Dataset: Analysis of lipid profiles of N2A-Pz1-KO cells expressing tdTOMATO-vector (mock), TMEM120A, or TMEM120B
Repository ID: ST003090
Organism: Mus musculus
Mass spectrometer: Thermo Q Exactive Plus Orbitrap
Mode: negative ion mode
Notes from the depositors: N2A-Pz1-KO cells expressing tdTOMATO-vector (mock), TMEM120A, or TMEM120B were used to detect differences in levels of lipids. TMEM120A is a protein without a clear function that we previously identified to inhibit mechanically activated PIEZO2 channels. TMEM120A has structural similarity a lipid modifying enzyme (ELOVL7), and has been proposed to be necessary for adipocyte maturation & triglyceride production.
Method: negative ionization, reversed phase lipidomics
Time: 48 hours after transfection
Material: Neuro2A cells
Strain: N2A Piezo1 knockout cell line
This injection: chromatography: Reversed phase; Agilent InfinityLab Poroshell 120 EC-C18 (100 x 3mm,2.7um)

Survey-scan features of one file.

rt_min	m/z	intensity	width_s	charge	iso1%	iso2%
13.14	1470.0774	5.1e5	8	1	87	45
13.14	760.4961	2.3e5	12	-	-	-
13.14	768.5241	2.2e5	8	-	-	-
13.14	906.6071	2.0e5	7	1	51	-
13.14	1270.7635	1.5e5	10	1	68	-
13.14	668.6558	1.5e5	13	-	-	-
13.14	1753.1363	1.4e5	5	-	-	-
13.14	1671.1292	1.2e5	11	-	-	-
13.14	833.5760	1.0e5	15	-	-	-
13.14	1567.0760	8.8e4	15	-	-	-
13.14	1530.1312	8.6e4	3	-	-	-
13.14	1573.1070	7.7e4	5	-	-	-
13.14	907.5744	6.8e4	3	-	-	-
13.15	764.5112	3.2e5	14	-	-	-
13.15	734.4622	2.4e5	11	-	-	-
13.15	550.5278	1.0e5	13	-	-	-
13.15	887.5321	9.6e4	6	-	-	-
13.15	863.5126	8.9e4	9	-	-	-
13.15	213.1496	7.4e4	11	-	-	-
13.15	232.9753	6.7e4	13	-	-	-
13.17	827.5647	4.2e5	20	-	-	-
13.17	1191.7723	3.3e5	8	1	69	-
13.17	863.5252	2.5e5	12	-	-	-
13.17	969.6124	1.8e5	8	1	61	-
13.17	834.5866	1.4e5	9	-	-	-
13.17	1027.5741	1.1e5	7	-	-	-
13.17	1516.1118	7.7e4	7	-	-	-
13.17	937.5837	7.5e4	9	-	-	-
13.17	255.1601	7.5e4	8	-	-	-
13.17	427.0535	7.1e4	14	-	-	-
13.18	897.5886	4.5e5	12	-	-	-
13.18	460.3298	4.2e5	11	1	20	-
13.18	1254.7690	3.5e5	8	1	74	36
13.18	690.4364	3.3e5	13	1	46	-
13.18	878.6590	2.1e5	9	1	40	-
13.18	857.5560	2.0e5	12	-	-	-
13.18	851.5674	1.8e5	18	-	-	-
13.18	690.5093	1.7e5	6	-	-	-
13.18	606.3771	1.5e5	12	-	-	-
13.18	734.5349	1.5e5	8	1	66	-
